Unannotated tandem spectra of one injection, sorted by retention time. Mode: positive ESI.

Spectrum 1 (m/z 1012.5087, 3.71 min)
1012.5104,999 | 846.4321,129 | 845.4205,376 | 844.4215,953 |
844.3028,26 | 748.3698,62 | 747.3647,167 | 660.3828,29 |
650.3122,45 | 492.2843,29 | 406.2495,44 | 405.2556,75 |
266.1533,33 | 126.0579,30

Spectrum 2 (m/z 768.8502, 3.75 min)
758.4163,580 | 646.3310,274 | 645.3312,999 | 574.2956,433 |
460.1666,212 | 446.1521,222 | 445.2516,794 | 313.1143,280 |
274.1046,297 | 187.0719,657 | 175.1202,234 | 159.0775,270 |
145.0619,197 | 120.0825,177

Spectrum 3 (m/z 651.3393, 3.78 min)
555.3019,177 | 554.8000,537 | 554.2994,999 | 540.8029,109 |
540.3023,178 | 440.1773,101 | 296.1244,117 | 259.1060,124 |
239.1036,355 | 202.0824,94 | 193.0986,187 | 182.0823,568 |
165.0557,196 | 136.0758,373

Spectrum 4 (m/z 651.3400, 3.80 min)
555.3013,182 | 554.8013,563 | 554.2991,999 | 540.8036,137 |
540.3017,253 | 470.2547,88 | 259.1053,120 | 239.1044,423 |
193.0984,146 | 182.0822,539 | 165.0557,229 | 145.0604,92 |
136.0763,431 | 70.0664,113

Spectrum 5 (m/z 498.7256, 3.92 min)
496.2122,40 | 452.1930,40 | 439.1992,43 | 353.1668,40 |
352.1615,171 | 334.1565,67 | 282.1187,39 | 237.1342,40 |
225.0991,79 | 167.0905,47 | 166.0866,282 | 121.0847,113 |
120.0817,999 | 110.0720,300

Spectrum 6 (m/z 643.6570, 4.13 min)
580.2745,79 | 451.2306,83 | 365.1941,70 | 322.1879,107 |
252.1114,112 | 201.1253,317 | 201.0880,92 | 195.0893,80 |
175.1200,92 | 174.1314,124 | 173.1294,999 | 173.0947,74 |
110.0723,199 | 86.0984,109

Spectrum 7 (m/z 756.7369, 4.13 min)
511.2861,82 | 458.2472,61 | 443.2840,110 | 434.2057,126 |
345.1758,77 | 327.1661,76 | 313.1890,92 | 258.1469,129 |
240.1330,70 | 201.1229,326 | 174.1328,90 | 173.1292,999 |
101.0723,71 | 86.0984,66

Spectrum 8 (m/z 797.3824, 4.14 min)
713.6683,86 | 401.2069,181 | 286.1807,105 | 233.1527,90 |
226.1193,132 | 223.1489,104 | 217.0828,174 | 186.1324,134 |
185.1292,747 | 158.1387,148 | 157.1337,999 | 120.0676,165 |
104.0531,118 | 86.0983,395

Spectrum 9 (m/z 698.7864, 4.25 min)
611.2454,84 | 497.1997,109 | 382.1759,109 | 337.1518,93 |
324.1580,107 | 306.1462,76 | 268.1298,92 | 240.1341,160 |
235.1098,144 | 230.0783,95 | 207.1133,110 | 177.0880,628 |
121.0823,86 | 120.0815,999

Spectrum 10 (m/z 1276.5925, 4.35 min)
1276.5912,357 | 1171.5270,125 | 1170.5287,325 | 1169.5199,434 |
1049.4753,129 | 1048.9554,210 | 1048.4595,403 | 1047.9600,258 |
471.1863,306 | 457.2674,257 | 345.1877,185 | 344.1818,999 |
215.1396,355 | 187.1460,179

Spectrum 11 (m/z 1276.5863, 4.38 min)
1276.5934,213 | 1170.5115,199 | 1169.5245,388 | 1049.4546,131 |
1048.9681,184 | 1048.4482,389 | 472.1721,223 | 471.1842,192 |
457.2631,218 | 429.2738,132 | 345.1840,101 | 344.1833,999 |
215.1387,326 | 187.1438,188

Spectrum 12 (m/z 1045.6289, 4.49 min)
1045.6315,999 | 819.4659,158 | 798.3495,129 | 536.3858,44 |
510.2497,52 | 439.2558,114 | 423.2964,42 | 381.2193,55 |
350.1487,43 | 263.1052,143 | 227.1767,47 | 198.1365,41 |
197.1285,69 | 169.1343,47

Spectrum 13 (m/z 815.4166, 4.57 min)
815.4148,999 | 806.9063,133 | 806.4118,146 | 714.8896,109 |
714.3859,212 | 540.2441,135 | 522.2313,155 | 427.1578,425 |
409.1482,263 | 340.1268,416 | 322.1161,331 | 225.1009,208 |
175.1197,160 | 110.0719,428

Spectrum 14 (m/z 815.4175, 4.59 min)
815.4150,999 | 806.9137,118 | 806.4083,123 | 714.8877,139 |
540.2413,124 | 522.2266,158 | 427.1570,244 | 409.1505,216 |
340.1250,375 | 322.1144,130 | 312.1286,119 | 225.0985,147 |
175.1215,160 | 110.0724,335

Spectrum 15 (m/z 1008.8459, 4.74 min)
1008.8465,368 | 631.3444,211 | 559.2765,149 | 431.2160,463 |
413.2032,175 | 403.2218,161 | 388.2533,154 | 330.1668,507 |
258.1497,152 | 257.1266,181 | 217.0825,999 | 215.1380,280 |
189.0877,430 | 86.0967,157

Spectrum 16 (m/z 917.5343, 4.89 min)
917.5321,620 | 752.4531,150 | 692.3704,415 | 691.3665,999 |
665.4198,285 | 536.3804,241 | 439.2573,329 | 423.2981,361 |
324.2303,153 | 310.2135,506 | 253.1184,131 | 243.1326,158 |
197.1300,402 | 169.1347,387

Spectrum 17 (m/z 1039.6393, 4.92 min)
1039.6373,999 | 908.5400,344 | 855.5195,581 | 796.4658,314 |
795.4611,597 | 777.4534,399 | 724.4306,300 | 682.3782,282 |
611.3396,270 | 593.3296,354 | 498.2551,309 | 480.2455,385 |
397.2089,405 | 284.1225,303

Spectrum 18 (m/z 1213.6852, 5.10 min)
1213.6831,999 | 819.4642,63 | 623.3408,50 | 591.3499,73 |
563.3572,24 | 526.2834,35 | 510.2582,26 | 492.2779,27 |
439.2556,93 | 395.2301,60 | 381.2180,47 | 310.2151,35 |
197.1295,50 | 169.1340,80

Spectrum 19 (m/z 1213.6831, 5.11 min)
1213.6820,999 | 820.4608,40 | 819.4646,56 | 704.4329,36 |
623.3351,68 | 592.3499,33 | 591.3535,71 | 510.2581,35 |
492.2875,31 | 439.2563,64 | 395.2320,43 | 381.2123,43 |
310.2141,46 | 169.1337,73

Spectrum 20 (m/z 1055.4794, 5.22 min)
784.3696,477 | 697.3318,422 | 552.2155,619 | 536.2571,495 |
447.1742,342 | 336.1397,647 | 318.1325,371 | 302.1500,358 |
300.1221,594 | 249.1235,386 | 231.0992,789 | 221.1286,438 |
217.0814,999 | 120.0808,438

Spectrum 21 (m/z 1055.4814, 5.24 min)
784.3691,376 | 697.3328,401 | 552.2151,567 | 536.2541,361 |
429.1606,324 | 336.1412,668 | 318.1290,606 | 302.1537,445 |
300.1213,487 | 231.0979,999 | 221.1294,585 | 217.0836,977 |
203.1043,406 | 120.0816,469

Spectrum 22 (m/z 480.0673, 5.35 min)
307.0351,33 | 306.0328,310 | 305.0388,147 | 304.0354,999

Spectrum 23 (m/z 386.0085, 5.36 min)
291.0375,94 | 290.0396,185 | 289.0421,73 | 288.0412,999 |
287.0345,136 | 286.0270,169 | 260.0135,90 | 253.0712,107 |
252.0616,157 | 238.0505,82 | 218.0352,105 | 194.0395,81 |
184.0724,118 | 183.0658,91

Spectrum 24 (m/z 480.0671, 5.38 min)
307.0356,53 | 306.0325,324 | 305.0383,172 | 304.0357,999

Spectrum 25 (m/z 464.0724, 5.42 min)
290.0384,249 | 289.0456,200 | 288.0403,999 | 147.1183,19 |
131.0323,19 | 113.0258,90 | 97.0319,22 | 73.0315,30

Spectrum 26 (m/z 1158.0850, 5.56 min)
944.4631,105 | 815.4202,86 | 761.3793,62 | 702.3373,90 |
544.2773,140 | 500.2715,90 | 417.2124,217 | 416.2154,999 |
401.2015,114 | 398.2041,57 | 270.1465,167 | 248.1254,347 |
230.1158,58 | 147.0773,75

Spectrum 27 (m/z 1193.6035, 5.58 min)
703.3435,65 | 702.3434,109 | 668.3276,58 | 571.3172,120 |
556.2711,66 | 544.2712,106 | 417.2180,194 | 416.2144,999 |
398.2021,106 | 270.1445,136 | 250.1768,93 | 248.1242,175 |
230.1122,89 | 169.0953,73

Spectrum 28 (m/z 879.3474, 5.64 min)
603.2132,11 | 602.2258,13 | 601.2214,70 | 600.2198,330 |
599.2166,999 | 356.1113,42 | 355.1077,270 | 338.1010,22 |
337.0977,124 | 325.1031,17 | 320.0910,12 | 319.0866,63

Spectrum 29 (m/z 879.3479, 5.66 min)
602.2318,16 | 601.2233,76 | 600.2201,326 | 599.2167,999 |
359.1069,10 | 357.1155,13 | 356.1113,58 | 355.1079,321 |
338.0984,23 | 337.0979,171 | 325.1041,28 | 320.0894,10 |
319.0851,81

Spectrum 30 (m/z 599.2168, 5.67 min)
599.2166,328 | 357.1138,31 | 356.1118,193 | 355.1074,999 |
338.1022,102 | 337.0971,476 | 320.0873,57 | 319.0858,288 |
245.0330,56 | 227.0216,28 | 221.0711,21 | 209.0122,26 |
203.0609,41 | 191.0032,44

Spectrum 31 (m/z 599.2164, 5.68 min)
599.2156,279 | 356.1103,210 | 355.1074,999 | 338.1032,71 |
337.0958,552 | 320.0897,68 | 319.0863,347 | 293.1089,29 |
245.0316,49 | 227.0246,40 | 221.0697,24 | 209.0105,28 |
203.0615,37 | 191.0040,28

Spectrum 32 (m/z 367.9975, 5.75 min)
367.9980,49 | 307.1613,45 | 290.0369,568 | 289.0427,110 |
288.0409,999 | 287.0322,98 | 286.0242,182 | 260.0068,50 |
220.9466,47 | 218.0379,66 | 215.1158,57

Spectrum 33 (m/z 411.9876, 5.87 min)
294.0132,340 | 288.0369,497 | 286.0238,512 | 268.0327,368 |
266.0192,380 | 253.0718,797 | 252.0630,925 | 248.0087,736 |
238.0477,495 | 236.0089,379 | 219.0422,460 | 218.0374,630 |
184.0764,999 | 183.0689,460

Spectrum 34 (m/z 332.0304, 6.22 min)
266.0178,380 | 255.0083,206 | 250.0164,234 | 248.0091,999 |
235.0600,226 | 233.0649,339 | 228.0041,215 | 220.0325,216 |
218.0376,317 | 217.0292,203 | 201.0352,200 | 185.0676,258 |
184.0763,764 | 183.0688,250

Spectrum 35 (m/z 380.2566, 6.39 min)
266.2764,20 | 265.2737,170 | 264.2690,999 | 263.2528,19 |
262.2574,33 | 171.0597,53 | 107.0856,16 | 96.0810,24 |
93.0708,29 | 84.0835,22 | 82.0661,78

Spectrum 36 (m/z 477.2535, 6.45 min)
468.2671,92 | 467.2680,222 | 451.2609,79 | 450.2576,224 |
449.2570,999 | 432.2486,188 | 431.2478,682 | 414.2424,113 |
413.2359,172 | 396.2370,38 | 395.2236,95 | 82.9454,47

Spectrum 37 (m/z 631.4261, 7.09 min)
596.4058,31 | 544.3376,19 | 357.1986,17 | 355.2063,20 |
354.2050,193 | 353.2008,815 | 339.1825,16 | 337.1943,58 |
336.1949,224 | 335.1900,999 | 319.2254,24 | 318.1843,94 |
317.1791,410 | 122.0594,17

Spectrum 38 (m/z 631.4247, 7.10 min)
596.4124,29 | 595.4164,38 | 558.2680,28 | 544.3337,30 |
493.3620,29 | 354.2015,150 | 353.2002,914 | 336.1929,229 |
335.1898,999 | 335.1177,40 | 318.1826,70 | 317.1810,403 |
198.0833,31 | 178.1209,53

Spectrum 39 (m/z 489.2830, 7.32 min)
489.2827,999 | 437.1825,64 | 419.1790,102 | 377.1891,45 |
365.1550,42 | 359.1877,45 | 311.2319,56 | 293.2294,48 |
283.2046,58 | 117.0675,42

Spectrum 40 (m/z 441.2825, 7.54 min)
441.2827,999 | 287.2383,120 | 269.2254,180 | 245.2263,90 |
185.1345,68 | 157.1002,96 | 155.0093,111 | 147.1235,72 |
143.0874,97 | 135.1168,95 | 133.1024,99 | 119.0846,66 |
105.0711,132 | 95.0864,80

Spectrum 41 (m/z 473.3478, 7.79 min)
473.3469,999 | 437.3405,61 | 231.1722,60 | 231.1351,57 |
191.1835,48 | 175.1463,57 | 171.1191,56 | 147.1150,83 |
135.1179,67 | 131.0849,42 | 121.1056,57 | 95.0874,66

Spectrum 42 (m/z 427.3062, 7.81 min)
265.2522,999 | 263.2359,433 | 163.1492,439 | 161.1331,407 |
131.0851,407 | 127.0396,761 | 123.1222,455 | 109.0994,613 |
107.0862,407 | 97.0298,470 | 95.0869,602 | 81.0691,433 |
81.0347,433

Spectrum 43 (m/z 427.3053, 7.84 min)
357.2291,440 | 311.2991,554 | 149.1308,457 | 145.0999,451 |
135.1159,999 | 123.0416,457 | 121.1015,525 | 99.0448,451 |
97.0280,554 | 95.0869,811

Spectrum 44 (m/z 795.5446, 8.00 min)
795.5443,999 | 437.1986,45

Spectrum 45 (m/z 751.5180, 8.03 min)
751.5177,999 | 345.2263,21

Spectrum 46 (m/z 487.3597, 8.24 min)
487.3601,999 | 485.1093,328 | 341.1717,44 | 323.2339,45 |
155.1421,46 | 133.1025,57 | 109.0978,50

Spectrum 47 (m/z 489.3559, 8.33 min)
489.3554,999 | 487.3494,125 | 487.1152,59 | 473.3669,32 |
245.1948,43 | 145.1023,48 | 95.0849,36 | 80.9484,40

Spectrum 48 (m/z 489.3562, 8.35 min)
489.3540,999 | 487.3396,155 | 487.1005,55 | 473.3600,94 |
437.3459,53 | 327.2312,72 | 289.2184,48 | 245.2251,65 |
147.1166,57 | 131.0859,65 | 123.1191,83 | 82.9439,44 |
81.0718,76

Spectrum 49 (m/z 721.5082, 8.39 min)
721.5091,999 | 251.1257,21

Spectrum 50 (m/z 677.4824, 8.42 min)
677.4813,999 | 405.2494,20 | 388.2481,19 | 354.2677,51 |
353.2682,301 | 351.2327,38 | 350.7621,152 | 350.2593,391 |
349.2748,19 | 345.2173,21 | 345.1983,17 | 251.1456,17 |
240.1525,26 | 231.1421,46

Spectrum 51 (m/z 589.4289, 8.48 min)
589.4290,999 | 559.0287,21 | 558.0156,37 | 277.2207,20

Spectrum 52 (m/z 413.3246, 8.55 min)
413.3235,999 | 355.2184,39 | 337.2056,173 | 319.1912,82

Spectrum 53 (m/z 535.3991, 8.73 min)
535.3961,176 | 533.3852,49 | 533.3262,29 | 501.3903,31 |
341.2490,26 | 340.2558,269 | 339.2511,999 | 283.1871,27 |
277.2220,41 | 219.1328,76 | 163.1167,32 | 161.1345,28 |
121.1023,27 | 80.9475,26

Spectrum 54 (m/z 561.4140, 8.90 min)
561.4121,999 | 559.4169,160 | 559.1320,256 | 558.4025,25 |
543.4017,33 | 339.2490,32 | 281.1695,28 | 199.0237,26 |
184.8863,23 | 119.0838,29

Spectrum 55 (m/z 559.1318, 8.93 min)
559.1303,999 | 557.3826,20 | 357.0689,77 | 355.0721,34 |
301.0641,42 | 300.0594,24 | 287.0097,42 | 285.0080,24 |
283.1895,20 | 281.1754,43 | 227.0413,22 | 225.0637,27 |
224.0650,26 | 223.0664,29

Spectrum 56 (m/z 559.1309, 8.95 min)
559.1313,999 | 557.3889,58 | 373.0980,31 | 357.0674,62 |
355.0693,38 | 300.0678,31 | 287.0157,32 | 285.0186,31 |
281.1731,46 | 227.0417,33 | 225.0591,59 | 224.0634,32 |
223.0632,42 | 209.0266,36

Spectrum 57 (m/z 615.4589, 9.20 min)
615.4576,999 | 613.4460,142 | 613.3875,46 | 599.4636,40 |
339.2488,43 | 338.2394,41 | 337.2352,88 | 81.0733,36 |
80.9508,41

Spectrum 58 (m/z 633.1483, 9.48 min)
633.1520,999 | 373.1022,34 | 360.0292,38 | 359.0294,25 |
358.0634,25 | 357.0672,83 | 355.0692,32 | 301.0656,31 |
300.0633,22 | 286.0173,27 | 285.0074,30 | 226.0464,22 |
225.0436,46 | 223.0628,46

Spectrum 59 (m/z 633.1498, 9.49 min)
633.1492,999 | 431.0833,17 | 361.0292,27 | 358.0682,26 |
357.0683,100 | 356.0701,63 | 355.0685,60 | 301.0601,33 |
299.0624,26 | 287.0074,17 | 285.0119,29 | 225.0623,33 |
224.0663,18 | 223.0618,32

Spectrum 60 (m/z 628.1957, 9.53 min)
371.0994,239 | 359.0278,226 | 357.0669,203 | 356.0714,331 |
355.0710,999 | 341.0179,118 | 300.0637,150 | 299.0627,375 |
285.0108,375 | 281.0500,125 | 266.9977,114 | 225.0451,250 |
224.0640,147 | 223.0636,507

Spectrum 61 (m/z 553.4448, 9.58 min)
551.6281,495 | 551.4299,88 | 550.6295,999 | 535.4295,76 |
391.3646,61 | 374.3141,51 | 343.2617,72 | 298.3466,66 |
223.0669,55 | 211.1477,52 | 189.1628,52 | 136.1275,47 |
111.0462,115 | 109.0659,47

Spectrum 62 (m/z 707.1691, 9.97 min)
707.1673,999 | 431.0897,45 | 373.1041,36 | 372.1036,23 |
361.0318,37 | 359.0707,25 | 357.0674,94 | 356.0750,31 |
355.0729,53 | 299.0602,39 | 285.0107,46 | 281.0533,21 |
224.0662,22 | 223.0647,51

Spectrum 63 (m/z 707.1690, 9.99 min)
707.1686,999 | 431.0850,34 | 371.0955,19 | 361.0271,37 |
360.0300,23 | 358.0681,34 | 357.0702,102 | 356.0711,58 |
355.0705,81 | 300.0597,26 | 299.0656,29 | 285.0106,19 |
225.0656,22 | 223.0640,75

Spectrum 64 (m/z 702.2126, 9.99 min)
429.0887,217 | 371.1020,282 | 360.0299,141 | 359.0308,460 |
357.0710,184 | 356.0710,381 | 355.0708,999 | 341.0186,137 |
299.0640,483 | 297.0827,120 | 285.0102,216 | 281.0521,191 |
225.0423,152 | 223.0650,530

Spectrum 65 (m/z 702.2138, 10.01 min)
429.0888,225 | 371.1012,258 | 360.0291,182 | 359.0300,559 |
357.0671,186 | 356.0706,322 | 355.0700,999 | 341.0189,188 |
300.0656,152 | 299.0624,448 | 285.0100,349 | 281.0525,190 |
225.0436,287 | 223.0644,452

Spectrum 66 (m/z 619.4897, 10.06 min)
558.0159,337 | 541.0104,93 | 540.0067,999 | 478.9901,45 |
477.9900,345 | 475.9942,207 | 457.9815,57 | 455.9889,161 |
415.9730,124 | 413.9782,104 | 393.9709,183 | 351.9595,65 |
331.9536,88 | 291.9383,45

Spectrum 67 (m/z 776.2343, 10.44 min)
429.0888,189 | 372.1024,153 | 371.1000,404 | 360.0311,116 |
359.0312,328 | 357.0689,163 | 356.0714,331 | 355.0701,999 |
300.0612,136 | 299.0627,419 | 285.0094,207 | 281.0507,169 |
225.0420,121 | 223.0654,340

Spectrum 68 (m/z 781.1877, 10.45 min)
781.1861,999 | 429.0880,37 | 373.0966,60 | 361.0251,61 |
359.0263,63 | 358.0694,51 | 357.0676,183 | 356.0704,93 |
355.0713,148 | 301.0598,46 | 300.0635,41 | 299.0628,80 |
285.0103,42 | 223.0638,83

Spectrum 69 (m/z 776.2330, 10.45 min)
445.1212,150 | 429.0877,290 | 372.1003,145 | 371.1013,369 |
359.0293,376 | 357.0677,199 | 356.0705,432 | 355.0697,999 |
341.0170,155 | 300.0649,150 | 299.0622,496 | 285.0107,238 |
281.0516,149 | 223.0641,334

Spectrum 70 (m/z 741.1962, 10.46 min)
415.0382,276 | 360.0316,153 | 359.0289,521 | 355.0699,252 |
344.9736,185 | 341.0181,240 | 300.0655,248 | 299.0622,999 |
281.0523,392 | 239.0961,271 | 225.0428,264 | 221.0861,178 |
167.0560,236 | 149.0453,302

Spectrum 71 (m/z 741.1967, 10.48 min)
417.0352,166 | 415.0346,224 | 360.0334,147 | 359.0294,579 |
355.0726,290 | 301.0614,140 | 300.0606,249 | 299.0634,999 |
281.0515,461 | 239.0955,189 | 225.0423,207 | 221.0867,151 |
167.0561,279 | 149.0453,287

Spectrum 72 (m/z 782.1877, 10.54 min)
782.1904,999 | 373.1051,111 | 361.0243,100 | 357.0673,118 |
356.0732,79 | 355.0677,83 | 301.0565,79 | 299.0699,92 |
297.0833,94 | 285.0164,84 | 284.8167,120 | 282.0462,82 |
223.0625,76 | 142.9389,99

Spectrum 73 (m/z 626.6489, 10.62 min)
625.0323,59 | 624.0345,651 | 623.0327,999 | 622.0322,65 |
559.0168,50 | 542.0097,77 | 541.0096,110 | 540.0042,60 |
479.0021,39 | 477.0015,41 | 395.9637,51 | 394.9766,48 |
355.0685,53 | 190.9028,44

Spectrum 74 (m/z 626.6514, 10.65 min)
625.0364,143 | 624.0316,990 | 623.0312,999 | 622.9629,41 |
622.0250,65 | 559.0253,54 | 542.0100,120 | 541.0078,181 |
540.0096,95 | 478.9925,64 | 478.0012,64 | 394.9788,40 |
393.9691,61 | 190.9056,46

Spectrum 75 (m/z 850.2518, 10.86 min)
445.1201,116 | 429.0901,214 | 372.1027,109 | 371.1010,318 |
360.0288,89 | 359.0298,248 | 357.0690,157 | 356.0717,294 |
355.0709,999 | 341.0183,92 | 299.0618,270 | 285.0126,106 |
281.0514,133 | 223.0639,174

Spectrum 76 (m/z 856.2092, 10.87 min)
856.2065,999 | 431.0893,148 | 373.0993,161 | 371.1008,146 |
361.0282,253 | 359.0287,127 | 358.0688,224 | 357.0690,536 |
356.0716,469 | 355.0708,528 | 301.0615,198 | 300.0626,141 |
299.0639,197 | 223.0649,139

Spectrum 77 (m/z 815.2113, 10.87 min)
416.0330,108 | 359.0321,318 | 357.0671,176 | 356.0738,331 |
355.0706,999 | 344.9833,101 | 299.0615,728 | 285.0084,121 |
281.0540,144 | 239.0954,248 | 225.0416,140 | 221.0820,168 |
167.0552,145 | 149.0482,130

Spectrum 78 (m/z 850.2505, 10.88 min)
445.1192,102 | 429.0891,216 | 372.1026,127 | 371.1022,341 |
360.0308,102 | 359.0288,286 | 357.0680,200 | 356.0714,356 |
355.0710,999 | 341.0186,112 | 299.0622,315 | 285.0109,130 |
281.0509,102 | 223.0641,220

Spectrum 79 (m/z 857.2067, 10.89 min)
857.2065,759 | 855.2073,999 | 431.0854,54 | 373.0977,76 |
361.0262,81 | 360.0285,58 | 359.0668,72 | 358.0696,160 |
357.0681,235 | 356.0702,151 | 355.0699,175 | 301.0600,86 |
300.0643,96 | 299.0641,57

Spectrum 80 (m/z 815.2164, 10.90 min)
415.0337,234 | 359.0289,301 | 357.0637,211 | 356.0719,451 |
355.0706,999 | 300.0640,125 | 299.0620,666 | 285.0127,316 |
281.0511,349 | 239.0935,495 | 225.0436,221 | 221.0839,310 |
167.0550,198 | 149.0474,203

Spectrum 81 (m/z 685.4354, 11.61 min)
685.4314,999 | 184.9767,76 | 184.8900,42 | 175.0348,91 |
132.9863,77 | 123.0425,55

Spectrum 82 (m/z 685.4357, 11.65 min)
685.4359,999 | 80.9491,8

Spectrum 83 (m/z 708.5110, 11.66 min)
665.4637,90 | 664.4588,312 | 663.4546,748 | 609.3979,67 |
608.3975,292 | 607.3915,999 | 553.3351,73 | 552.3345,358 |
551.3298,859 | 551.2851,88 | 496.2737,177 | 495.2665,770 |
439.2045,200 | 184.8900,54

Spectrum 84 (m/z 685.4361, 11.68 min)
685.4355,999 | 685.3123,11

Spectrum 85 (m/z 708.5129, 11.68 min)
665.4669,95 | 664.4600,394 | 663.4539,732 | 609.3931,81 |
608.3928,353 | 607.3914,957 | 553.3351,57 | 552.3333,294 |
551.3306,999 | 497.2660,47 | 496.2708,295 | 495.2637,799 |
439.2021,162 | 216.9249,27

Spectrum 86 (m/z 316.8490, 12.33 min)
247.1673,490 | 226.9521,725 | 217.1059,230 | 216.9232,310 |
173.0791,163 | 171.1001,217 | 158.9646,439 | 146.9813,184 |
144.9826,334 | 140.0325,239 | 124.0875,999 | 122.0968,158 |
121.9668,174 | 90.9773,239

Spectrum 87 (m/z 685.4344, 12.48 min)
685.4370,999 | 683.6381,44 | 383.1718,43 | 237.1068,52 |
226.9529,106 | 205.0478,57 | 189.0566,53 | 176.0733,47 |
175.9556,53 | 158.9648,178 | 156.9889,56 | 132.9869,60 |
90.9781,70

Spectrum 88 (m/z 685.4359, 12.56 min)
685.4362,999 | 616.9946,44 | 321.1655,45 | 311.1518,49 |
228.9998,45 | 226.9520,113 | 216.9218,97 | 175.0385,47 |
162.0140,50 | 158.9672,50 | 156.9885,74 | 132.9869,57 |
90.9764,83

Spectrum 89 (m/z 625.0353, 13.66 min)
623.0316,195 | 622.0283,999 | 558.0171,41 | 541.0090,16 |
540.0062,116 | 477.9899,43 | 475.9949,23 | 455.9894,24 |
415.9727,16 | 413.9770,14 | 393.9706,28 | 331.9561,16

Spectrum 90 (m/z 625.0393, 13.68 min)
623.0311,183 | 622.0286,999 | 558.0168,38 | 541.0087,18 |
540.0061,121 | 477.9901,44 | 475.9949,24 | 455.9871,23 |
415.9724,16 | 413.9774,19 | 393.9718,26 | 351.9615,10 |
331.9561,15

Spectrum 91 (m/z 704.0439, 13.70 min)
646.0353,42 | 645.0140,110 | 644.0125,999 | 622.0223,48 |
602.0236,54

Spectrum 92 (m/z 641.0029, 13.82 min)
603.0281,240 | 602.0264,999

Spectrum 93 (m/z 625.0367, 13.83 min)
623.0316,180 | 622.0287,999 | 558.0166,40 | 541.0087,18 |
540.0065,128 | 477.9904,51 | 475.9933,27 | 455.9877,24 |
415.9736,18 | 413.9780,20 | 393.9716,27 | 351.9619,12 |
331.9546,16

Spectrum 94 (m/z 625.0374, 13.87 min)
623.0307,182 | 622.0285,999 | 558.0172,40 | 541.0092,17 |
540.0069,116 | 477.9900,50 | 475.9944,24 | 455.9868,21 |
415.9730,15 | 413.9768,16 | 393.9709,27 | 351.9612,11 |
331.9548,13

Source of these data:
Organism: Homo sapiens
Acquired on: maXis
Material: blood plasma
Mdd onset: Before HIV
Clinical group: HIV+, Current MDD
Project: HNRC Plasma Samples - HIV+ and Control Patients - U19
